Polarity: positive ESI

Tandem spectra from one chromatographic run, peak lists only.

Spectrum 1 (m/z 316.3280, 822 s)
n m/z intensidad
1 70.0692 414
2 71.0901 250
3 88.0777 1000
4 89.0813 77
5 102.0927 159
6 106.0895 624
7 135.1207 68
8 215.1008 72
9 216.1976 82
10 254.2844 89
11 257.2159 68
12 282.3115 126
13 298.3145 365
14 316.3246 622

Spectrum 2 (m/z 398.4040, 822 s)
n m/z intensidad
1 85.1042 33
2 91.0563 34
3 95.0895 49
4 147.1184 43
5 212.2424 261
6 213.1901 80
7 230.2527 1000
8 231.2578 127

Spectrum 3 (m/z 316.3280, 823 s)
n m/z intensidad
1 70.0662 192
2 88.0793 1000
3 89.0806 124
4 106.0891 462
5 107.0935 41
6 118.9199 40
7 173.7841 43
8 222.0441 44
9 228.2793 48
10 236.1114 46
11 249.1174 62
12 298.3076 200
13 300.1835 43
14 316.3247 652

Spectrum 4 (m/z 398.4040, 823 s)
n m/z intensidad
1 91.0553 36
2 93.0726 67
3 95.0889 88
4 105.0716 45
5 109.1058 41
6 135.1187 32
7 147.1221 33
8 212.2410 229
9 213.1887 72
10 213.2428 48
11 230.2529 1000
12 231.2559 119

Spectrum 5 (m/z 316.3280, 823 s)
n m/z intensidad
1 70.0702 224
2 70.0754 55
3 71.0924 91
4 88.0785 566
5 102.0968 127
6 106.0880 382
7 107.0643 59
8 118.9110 113
9 185.1328 65
10 270.2899 64
11 272.2933 151
12 293.8716 62
13 298.3250 129
14 316.3298 1000

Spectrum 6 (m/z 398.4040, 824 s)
n m/z intensidad
1 81.0728 59
2 91.0555 42
3 93.0743 46
4 95.0900 66
5 105.0732 46
6 109.1038 43
7 119.0899 34
8 133.1026 35
9 147.1232 35
10 212.2429 350
11 213.1913 98
12 213.2457 52
13 230.2529 1000
14 231.2558 185

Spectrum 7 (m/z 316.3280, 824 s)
n m/z intensidad
1 70.0701 235
2 71.0710 180
3 71.0854 196
4 88.0792 1000
5 89.0728 49
6 89.0879 49
7 102.0964 152
8 106.0910 613
9 234.1982 61
10 236.1116 53
11 270.2792 61
12 278.9048 73
13 298.3151 211
14 316.3277 462

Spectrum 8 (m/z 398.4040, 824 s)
n m/z intensidad
1 91.0576 72
2 93.0670 34
3 95.0891 81
4 109.1048 82
5 119.0909 37
6 133.1048 46
7 135.1204 40
8 147.1193 65
9 161.1349 45
10 212.2436 293
11 213.1904 63
12 213.2462 64
13 230.2526 1000
14 231.2563 114

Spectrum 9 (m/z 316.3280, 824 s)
n m/z intensidad
1 70.0666 335
2 71.0815 122
3 72.0852 134
4 81.0730 56
5 88.0780 570
6 95.0756 65
7 102.0946 162
8 106.0880 1000
9 126.0362 83
10 135.1073 83
11 148.0782 116
12 213.1211 117
13 240.2523 73
14 316.3238 602

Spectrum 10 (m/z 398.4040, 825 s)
n m/z intensidad
1 81.0735 65
2 91.0600 83
3 93.0726 68
4 95.0888 62
5 105.0722 164
6 109.1046 86
7 119.0873 52
8 147.1225 122
9 149.1379 41
10 212.2435 317
11 213.1919 153
12 213.2432 90
13 230.2530 1000
14 231.2567 122

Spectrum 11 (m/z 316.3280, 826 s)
n m/z intensidad
1 70.0680 241
2 71.0900 67
3 88.0792 1000
4 89.0730 53
5 102.0924 103
6 106.0899 605
7 244.2733 53
8 245.2637 53
9 256.2089 55
10 261.1724 61
11 262.1222 105
12 270.2912 67
13 296.1662 65
14 316.3242 721

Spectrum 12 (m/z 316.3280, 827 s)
n m/z intensidad
1 70.0686 399
2 85.1047 55
3 86.9413 49
4 88.0801 1000
5 102.0957 87
6 106.0911 371
7 144.9455 118
8 154.1560 107
9 161.1360 50
10 187.1030 44
11 198.0886 44
12 234.8744 52
13 298.3133 79
14 316.3245 535

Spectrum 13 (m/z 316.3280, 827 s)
n m/z intensidad
1 69.0536 47
2 70.0672 65
3 71.0814 56
4 85.1025 113
5 88.0791 1000
6 102.0931 150
7 106.0877 442
8 172.9774 60
9 193.1570 38
10 214.0996 197
11 218.1416 47
12 237.1198 44
13 298.3115 84
14 299.3052 43

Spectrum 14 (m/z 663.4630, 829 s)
n m/z intensidad
1 327.0835 320
2 328.0862 33
3 383.1458 541
4 384.1479 70
5 439.2096 871
6 440.2106 173
7 495.2737 1000
8 496.2771 286
9 497.2807 33
10 551.3361 101

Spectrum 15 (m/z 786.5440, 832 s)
n m/z intensidad
1 124.0904 1000
2 125.0926 47
3 327.0847 35
4 383.1465 178
5 439.2100 483
6 440.2137 113
7 495.2737 987
8 496.2769 296
9 551.3372 333
10 552.3401 110
11 607.3994 81

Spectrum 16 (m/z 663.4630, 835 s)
n m/z intensidad
1 327.0825 340
2 328.0867 46
3 383.1453 575
4 384.1486 122
5 439.2084 873
6 440.2118 254
7 495.2717 1000
8 496.2754 335
9 497.2787 40
10 551.3353 134
11 552.3382 45

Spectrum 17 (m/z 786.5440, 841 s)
n m/z intensidad
1 124.0901 998
2 125.0920 46
3 327.0824 39
4 383.1465 157
5 439.2093 461
6 440.2128 103
7 495.2727 1000
8 496.2756 268
9 551.3363 308
10 552.3395 78
11 607.3963 72

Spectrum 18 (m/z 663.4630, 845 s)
n m/z intensidad
1 327.0838 281
2 328.0855 42
3 383.1458 515
4 384.1504 80
5 439.2098 804
6 440.2137 147
7 495.2729 1000
8 496.2759 278
9 497.2778 32
10 551.3332 90

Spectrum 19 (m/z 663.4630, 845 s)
n m/z intensidad
1 327.0822 235
2 383.1459 439
3 384.1504 69
4 439.2097 818
5 440.2141 170
6 495.2723 1000
7 496.2775 273
8 551.3359 131

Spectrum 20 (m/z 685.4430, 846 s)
n m/z intensidad
1 135.0384 17
2 156.0934 17
3 171.1163 18
4 271.2944 14
5 301.0522 20
6 344.1795 17
7 451.2512 14
8 483.1714 17
9 485.0625 15
10 485.4109 13
11 524.1897 18
12 593.2349 16
13 639.3851 16
14 685.4427 1000

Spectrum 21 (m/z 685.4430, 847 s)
n m/z intensidad
1 121.0265 13
2 201.0975 12
3 223.0990 12
4 286.0923 12
5 317.2216 26
6 319.0166 18
7 327.9856 12
8 359.2141 14
9 553.4294 15
10 563.9724 16
11 616.4125 23
12 635.6776 14
13 642.5150 13
14 685.4435 1000

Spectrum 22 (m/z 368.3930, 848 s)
n m/z intensidad
1 74.0640 73
2 86.1039 27
3 88.0790 93
4 89.0827 23
5 95.0902 24
6 102.0948 136
7 116.1135 30
8 166.9899 22
9 199.9670 24
10 200.2069 580
11 201.2069 102
12 285.3006 37
13 326.9767 22
14 368.3978 1000

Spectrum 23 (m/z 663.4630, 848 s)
n m/z intensidad
1 327.0818 297
2 328.0881 40
3 383.1475 460
4 384.1487 106
5 439.2109 910
6 440.2139 172
7 495.2728 1000
8 496.2765 282
9 497.2857 36
10 551.3386 122
11 552.3342 47

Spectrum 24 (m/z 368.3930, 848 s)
n m/z intensidad
1 74.0640 32
2 84.0792 33
3 88.0783 149
4 95.0885 42
5 102.0943 68
6 114.0929 33
7 116.1095 41
8 130.1275 32
9 165.9818 41
10 199.9610 30
11 200.2056 474
12 201.2091 60
13 256.2778 55
14 368.3947 1000

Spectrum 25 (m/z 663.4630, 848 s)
n m/z intensidad
1 327.0847 309
2 328.0871 51
3 383.1472 406
4 384.1480 79
5 439.2086 859
6 440.2141 106
7 495.2753 1000
8 496.2756 306
9 497.2826 36
10 551.3333 60
11 552.3337 48

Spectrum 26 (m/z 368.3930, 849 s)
n m/z intensidad
1 88.0788 119
2 102.0949 122
3 109.1030 31
4 116.1096 55
5 165.9739 80
6 186.2218 82
7 199.9747 28
8 200.2079 713
9 201.2091 132
10 213.2120 89
11 256.2719 45
12 324.3300 74
13 326.9745 27
14 368.3965 1000

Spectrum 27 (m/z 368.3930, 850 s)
n m/z intensidad
1 81.0716 73
2 87.0499 75
3 88.0814 331
4 102.0940 118
5 116.1097 167
6 123.1153 73
7 165.9818 87
8 200.2062 1000
9 201.2077 160
10 324.3138 70
11 324.3349 87
12 327.9839 68
13 328.9678 112
14 368.3942 881

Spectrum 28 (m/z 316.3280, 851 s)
n m/z intensidad
1 70.0678 320
2 71.0889 100
3 88.0793 620
4 89.0838 134
5 102.0957 98
6 104.0774 107
7 106.0893 1000
8 125.9760 132
9 134.9067 120
10 191.1297 100
11 238.2648 110
12 254.2869 120
13 298.3183 122
14 316.3317 492

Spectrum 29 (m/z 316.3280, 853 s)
n m/z intensidad
1 57.0736 53
2 70.0670 349
3 85.1071 59
4 88.0786 1000
5 106.0878 856
6 120.9153 53
7 135.0659 135
8 153.8636 104
9 164.0254 63
10 180.0401 53
11 208.1018 61
12 272.3025 53
13 298.3069 161
14 316.3285 598

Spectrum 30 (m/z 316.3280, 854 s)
n m/z intensidad
1 70.0723 109
2 71.0867 143
3 88.0798 1000
4 88.9578 43
5 89.0789 76
6 106.0903 424
7 149.0385 43
8 188.1448 40
9 213.1235 156
10 236.1097 44
11 260.1189 41
12 275.1403 40
13 290.2798 46
14 298.3159 179

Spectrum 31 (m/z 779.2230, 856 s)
n m/z intensidad
1 209.0354 11
2 223.0628 9
3 266.9971 6
4 281.0534 17
5 357.0694 6
6 360.0698 5
7 524.2654 6
8 525.3874 6
9 591.7568 5
10 764.2253 6
11 779.2189 1000

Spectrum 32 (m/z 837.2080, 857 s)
n m/z intensidad
1 221.0857 5
2 281.0590 7
3 837.2051 1000

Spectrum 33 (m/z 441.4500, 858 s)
n m/z intensidad
1 212.2410 106
2 230.2526 1000
3 231.2556 113

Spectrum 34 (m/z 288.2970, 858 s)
n m/z intensidad
1 57.0746 41
2 70.0683 403
3 88.0783 1000
4 95.0609 49
5 102.0951 154
6 106.0892 687
7 108.0963 85
8 160.1140 187
9 188.9923 41
10 189.9974 39
11 207.0053 57
12 226.2564 41
13 248.9863 91
14 250.9515 42

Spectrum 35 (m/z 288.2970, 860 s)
n m/z intensidad
1 70.0692 471
2 88.0778 965
3 102.0937 130
4 106.0907 1000
5 107.0940 153
6 118.0699 62
7 178.9665 130
8 204.0013 65
9 218.1165 65
10 248.9889 159
11 250.9743 118
12 270.2833 194
13 271.2617 94
14 271.2823 100

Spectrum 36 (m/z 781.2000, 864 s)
n m/z intensidad
1 269.9838 6
2 542.9158 14
3 646.4749 5
4 781.2045 1000

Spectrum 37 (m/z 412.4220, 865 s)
n m/z intensidad
1 95.0884 30
2 212.2423 277
3 213.2460 34
4 227.2069 93
5 230.2529 1000
6 231.2553 136

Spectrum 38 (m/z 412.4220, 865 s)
n m/z intensidad
1 212.2420 261
2 213.2454 37
3 227.2057 94
4 230.2530 1000
5 231.2563 136

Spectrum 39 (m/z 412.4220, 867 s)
n m/z intensidad
1 212.2419 271
2 227.2056 115
3 230.2527 1000
4 231.2564 167
5 394.4122 31

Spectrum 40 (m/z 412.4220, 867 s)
n m/z intensidad
1 212.2424 243
2 227.2049 94
3 230.2527 1000
4 231.2552 150

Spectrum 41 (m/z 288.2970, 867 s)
n m/z intensidad
1 68.0550 47
2 70.0689 226
3 71.0913 73
4 85.1033 54
5 88.0797 1000
6 102.0930 51
7 106.0894 825
8 107.0910 79
9 150.0699 53
10 153.8921 48
11 226.2601 56
12 249.9907 56
13 250.9741 52
14 270.2790 54

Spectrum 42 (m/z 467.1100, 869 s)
n m/z intensidad
1 107.0915 15
2 115.0788 22
3 117.0728 24
4 162.0234 20
5 164.9193 15
6 183.0261 20
7 209.0290 31
8 237.1271 16
9 240.2339 18
10 282.2259 15
11 298.3085 85
12 433.2167 84
13 451.3587 15
14 467.1091 1000

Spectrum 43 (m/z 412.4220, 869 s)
n m/z intensidad
1 212.2427 263
2 213.2462 41
3 227.2060 103
4 230.2528 1000
5 231.2567 123

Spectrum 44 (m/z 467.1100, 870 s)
n m/z intensidad
1 80.0531 18
2 88.0782 20
3 137.1048 18
4 216.1867 20
5 230.2535 18
6 263.1475 27
7 267.9854 16
8 281.3132 16
9 292.2733 18
10 303.7705 32
11 343.0088 22
12 450.4159 31
13 461.0639 49
14 467.1093 1000

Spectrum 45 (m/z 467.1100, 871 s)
n m/z intensidad
1 126.0536 13
2 142.9487 18
3 162.1235 15
4 200.0645 23
5 200.2366 27
6 208.0387 22
7 208.0524 15
8 247.0965 17
9 270.2921 16
10 271.3213 14
11 298.3146 53
12 327.3391 15
13 386.1991 16
14 467.1105 1000

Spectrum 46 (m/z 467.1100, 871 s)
n m/z intensidad
1 149.0585 33
2 181.0515 24
3 203.1285 30
4 238.9995 50
5 244.2758 24
6 261.9525 25
7 298.3137 48
8 299.3240 37
9 385.1713 29
10 385.1966 27
11 420.3028 31
12 446.4064 23
13 453.3327 50
14 467.1093 1000

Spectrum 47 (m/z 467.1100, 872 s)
n m/z intensidad
1 114.0618 74
2 134.0656 70
3 167.0922 79
4 171.0216 94
5 199.0337 61
6 200.2506 99
7 208.0375 74
8 209.0348 61
9 290.1082 65
10 298.3095 117
11 299.3134 72
12 301.1203 58
13 341.0352 115
14 467.1104 1000

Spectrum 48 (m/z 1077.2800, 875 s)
n m/z intensidad
1 1076.2886 5
2 1077.2767 1000

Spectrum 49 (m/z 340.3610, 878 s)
n m/z intensidad
1 72.0903 61
2 74.0615 80
3 81.0764 57
4 83.0870 80
5 88.0792 512
6 89.0827 201
7 96.0887 76
8 102.0940 437
9 116.1076 128
10 130.1290 83
11 167.1613 62
12 186.1951 113
13 214.2255 59
14 340.3655 1000

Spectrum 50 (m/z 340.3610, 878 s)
n m/z intensidad
1 69.0742 100
2 81.0718 66
3 83.0902 143
4 88.0791 540
5 91.0631 82
6 95.0883 66
7 97.1026 106
8 102.0957 545
9 103.0931 219
10 107.0901 77
11 109.1041 80
12 114.1294 70
13 256.2648 67
14 340.3624 1000

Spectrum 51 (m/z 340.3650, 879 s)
n m/z intensidad
1 57.0726 100
2 69.0735 99
3 71.0886 97
4 88.0777 325
5 95.0919 107
6 97.1033 69
7 100.0798 72
8 102.0937 372
9 116.0562 74
10 116.1103 119
11 148.8965 109
12 172.1728 90
13 186.1941 119
14 340.3622 1000

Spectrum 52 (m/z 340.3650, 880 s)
n m/z intensidad
1 65.0399 108
2 69.0733 82
3 81.0735 105
4 83.0847 137
5 88.0782 356
6 93.0704 99
7 97.1056 81
8 102.0935 437
9 116.1064 234
10 135.1178 75
11 158.1544 99
12 228.2347 71
13 270.2868 62
14 340.3664 1000

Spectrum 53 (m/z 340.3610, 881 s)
n m/z intensidad
1 54.9198 62
2 83.0846 217
3 84.0944 96
4 88.0794 566
5 102.0953 337
6 107.0873 60
7 109.1054 86
8 115.0971 56
9 116.1092 255
10 229.2458 58
11 241.1249 104
12 270.2876 102
13 323.3241 66
14 340.3658 1000

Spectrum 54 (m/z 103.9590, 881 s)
n m/z intensidad
1 65.0412 337
2 66.0483 250
3 77.0459 137
4 78.0275 575
5 80.0525 587
6 91.0564 144
7 92.0543 812
8 93.0605 1000

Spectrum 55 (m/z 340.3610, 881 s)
n m/z intensidad
1 74.0672 154
2 83.0877 91
3 88.0786 435
4 102.0942 192
5 111.1138 89
6 114.0944 101
7 116.1105 105
8 121.0969 154
9 128.1114 78
10 144.1376 167
11 298.0515 63
12 312.3308 124
13 332.9493 114
14 340.3617 1000

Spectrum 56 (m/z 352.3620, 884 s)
n m/z intensidad
1 84.0829 9
2 86.0993 260
3 87.1037 12
4 112.0803 10
5 140.1103 13
6 142.1271 15
7 156.1449 29
8 270.0643 9
9 352.3635 1000

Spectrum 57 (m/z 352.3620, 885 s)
n m/z intensidad
1 69.0752 8
2 86.0995 256
3 87.1031 15
4 112.0808 10
5 142.1263 13
6 156.1422 14
7 352.3641 1000

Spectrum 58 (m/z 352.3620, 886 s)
n m/z intensidad
1 84.0838 14
2 86.0996 233
3 87.1040 9
4 95.0883 7
5 112.0784 13
6 142.1251 12
7 156.1416 14
8 352.3640 1000

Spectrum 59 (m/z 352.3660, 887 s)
n m/z intensidad
1 84.0817 10
2 86.1000 266
3 87.1053 26
4 112.0811 14
5 140.1071 12
6 156.1434 14
7 212.0127 10
8 352.3629 1000

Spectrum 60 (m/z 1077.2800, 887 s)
n m/z intensidad
1 283.0512 7
2 357.0780 5
3 1075.3110 10
4 1077.2784 1000

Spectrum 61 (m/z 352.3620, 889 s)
n m/z intensidad
1 84.0865 14
2 86.0994 268
3 97.1082 14
4 99.0664 14
5 101.0469 18
6 105.9580 16
7 116.0552 13
8 135.1101 12
9 147.0811 32
10 156.1404 28
11 212.0124 13
12 213.0130 33
13 270.0692 19
14 352.3647 1000

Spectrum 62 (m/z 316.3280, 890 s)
n m/z intensidad
1 70.0684 369
2 71.0875 184
3 88.0782 1000
4 89.0764 168
5 102.0937 306
6 106.0899 852
7 213.0981 68
8 217.1091 72
9 228.1359 63
10 230.0941 63
11 254.2867 133
12 257.7101 98
13 272.2959 61
14 316.3252 740

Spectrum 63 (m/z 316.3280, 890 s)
n m/z intensidad
1 70.0672 266
2 71.0912 128
3 85.1030 46
4 88.0800 1000
5 89.0842 55
6 106.0798 88
7 106.0897 356
8 116.1134 59
9 143.0812 55
10 174.9765 60
11 213.1091 48
12 233.1269 51
13 272.2989 86
14 299.3022 51

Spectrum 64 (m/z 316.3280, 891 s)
n m/z intensidad
1 70.0679 251
2 71.0881 88
3 88.0779 1000
4 102.0910 96
5 106.0890 739
6 107.0637 63
7 107.0901 53
8 117.9696 57
9 133.1028 82
10 185.1228 51
11 274.3055 51
12 276.2552 100
13 298.3178 271
14 316.3277 555

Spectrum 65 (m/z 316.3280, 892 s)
n m/z intensidad
1 70.0628 131
2 78.0473 59
3 88.0780 1000
4 90.0857 65
5 102.0920 240
6 106.0826 215
7 106.0912 723
8 124.9666 74
9 135.1228 59
10 198.0922 61
11 258.1674 68
12 298.3126 118
13 299.3275 63
14 316.3261 763

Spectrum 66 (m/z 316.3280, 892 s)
n m/z intensidad
1 70.0691 160
2 71.0738 59
3 88.0775 1000
4 102.0879 67
5 106.0897 553
6 107.0947 52
7 132.9081 52
8 176.9884 123
9 187.0909 157
10 207.0934 55
11 213.1139 59
12 298.3281 57
13 301.1619 117
14 316.3320 497

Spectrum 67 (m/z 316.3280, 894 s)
n m/z intensidad
1 70.0668 295
2 88.0784 430
3 102.0957 148
4 106.0881 720
5 115.9971 92
6 119.0573 410
7 119.0648 125
8 119.9135 68
9 211.2259 101
10 213.1153 68
11 278.1480 62
12 299.3194 59
13 300.3257 60
14 316.3244 1000

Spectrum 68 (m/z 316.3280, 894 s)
n m/z intensidad
1 70.0686 157
2 88.0786 724
3 91.0539 53
4 102.0928 101
5 106.0891 678
6 115.9668 99
7 121.0622 88
8 161.0851 216
9 189.0781 57
10 195.0706 57
11 197.0422 51
12 213.1049 71
13 299.1126 53
14 316.3251 1000

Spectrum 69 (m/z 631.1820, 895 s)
n m/z intensidad
1 264.2717 5
2 265.0184 5
3 282.0564 6
4 300.0718 5
5 358.0710 5
6 456.8826 9
7 620.0701 13
8 631.1800 1000

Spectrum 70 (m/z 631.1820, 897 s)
n m/z intensidad
1 207.0266 8
2 208.0413 7
3 208.9842 6
4 319.2212 10
5 358.0621 5
6 631.1812 1000

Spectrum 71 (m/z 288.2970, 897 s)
n m/z intensidad
1 70.0675 637
2 88.0777 1000
3 89.0744 52
4 89.0851 38
5 102.0952 190
6 103.0989 47
7 106.0896 591
8 146.0555 117
9 192.9840 47
10 222.9342 50
11 248.9276 56
12 250.9847 131
13 270.2872 186
14 288.2931 470

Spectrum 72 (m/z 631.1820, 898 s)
n m/z intensidad
1 91.0593 10
2 209.0330 15
3 631.1803 1000

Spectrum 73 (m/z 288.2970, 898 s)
n m/z intensidad
1 57.0700 45
2 70.0689 492
3 88.0788 1000
4 89.0843 48
5 91.0610 86
6 106.0903 679
7 107.0548 46
8 144.8147 43
9 148.0938 38
10 150.0737 39
11 178.9713 49
12 250.9652 61
13 252.9458 70
14 271.2917 73

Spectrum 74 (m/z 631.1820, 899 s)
n m/z intensidad
1 109.1015 7
2 271.0107 8
3 293.2025 9
4 322.3427 9
5 324.1735 9
6 356.2246 7
7 375.1734 7
8 376.3375 8
9 455.2602 14
10 474.1963 7
11 481.8944 15
12 482.4077 8
13 502.3578 10
14 631.1796 1000

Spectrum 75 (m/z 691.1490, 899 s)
n m/z intensidad
1 691.1479 1000
2 691.4567 6

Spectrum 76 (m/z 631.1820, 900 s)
n m/z intensidad
1 73.0467 19
2 149.1412 18
3 156.1156 15
4 184.1187 17
5 195.0080 51
6 223.1249 16
7 245.0493 13
8 270.9839 11
9 270.9972 12
10 465.2615 13
11 481.2555 12
12 597.3836 18
13 613.4008 13
14 631.1791 1000

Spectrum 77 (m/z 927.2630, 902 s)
n m/z intensidad
1 211.0142 5
2 268.9904 6
3 927.2595 1000

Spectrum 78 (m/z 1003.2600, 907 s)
n m/z intensidad
1 357.0700 6
2 693.4754 7
3 1001.7200 12
4 1003.2567 1000

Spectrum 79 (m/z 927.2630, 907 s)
n m/z intensidad
1 927.2579 1000

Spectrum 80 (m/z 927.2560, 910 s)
n m/z intensidad
1 266.9980 5
2 356.0781 6
3 927.2565 1000

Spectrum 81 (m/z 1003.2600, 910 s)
n m/z intensidad
1 291.2348 7
2 329.2093 10
3 693.4770 23
4 694.4795 13
5 695.4766 9
6 984.6998 8
7 1001.7131 51
8 1003.2566 1000

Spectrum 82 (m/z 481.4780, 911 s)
n m/z intensidad
1 88.0786 280
2 240.2371 1000
3 241.2385 130
4 242.2530 365

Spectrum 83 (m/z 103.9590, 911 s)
n m/z intensidad
1 77.0423 181
2 79.0575 520
3 80.0502 228
4 91.0386 307
5 92.0522 1000

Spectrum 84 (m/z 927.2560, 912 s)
n m/z intensidad
1 266.9984 6
2 642.5263 7
3 671.2446 5
4 696.0811 5
5 927.2578 1000

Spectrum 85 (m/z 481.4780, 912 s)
n m/z intensidad
1 88.0790 290
2 240.2374 1000
3 241.2428 108
4 242.2522 400

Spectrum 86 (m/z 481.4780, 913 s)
n m/z intensidad
1 88.0787 290
2 240.2366 1000
3 241.2402 122
4 242.2527 281
5 243.2553 37

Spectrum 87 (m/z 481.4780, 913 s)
n m/z intensidad
1 88.0786 273
2 240.2373 1000
3 241.2402 113
4 242.2526 293

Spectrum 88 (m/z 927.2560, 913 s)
n m/z intensidad
1 282.0568 6
2 336.2271 5
3 355.0692 5
4 357.0798 12
5 460.2455 7
6 484.6575 6
7 537.3310 8
8 927.2574 1000

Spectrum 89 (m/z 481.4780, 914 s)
n m/z intensidad
1 88.0790 220
2 240.2370 1000
3 241.2406 118
4 242.2520 260
5 243.2573 48

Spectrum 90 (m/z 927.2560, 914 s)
n m/z intensidad
1 283.0683 5
2 357.0696 10
3 501.1701 5
4 558.3702 6
5 927.2566 1000

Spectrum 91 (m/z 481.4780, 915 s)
n m/z intensidad
1 88.0785 290
2 240.2372 1000
3 241.2409 149
4 242.2517 313
5 243.2585 32
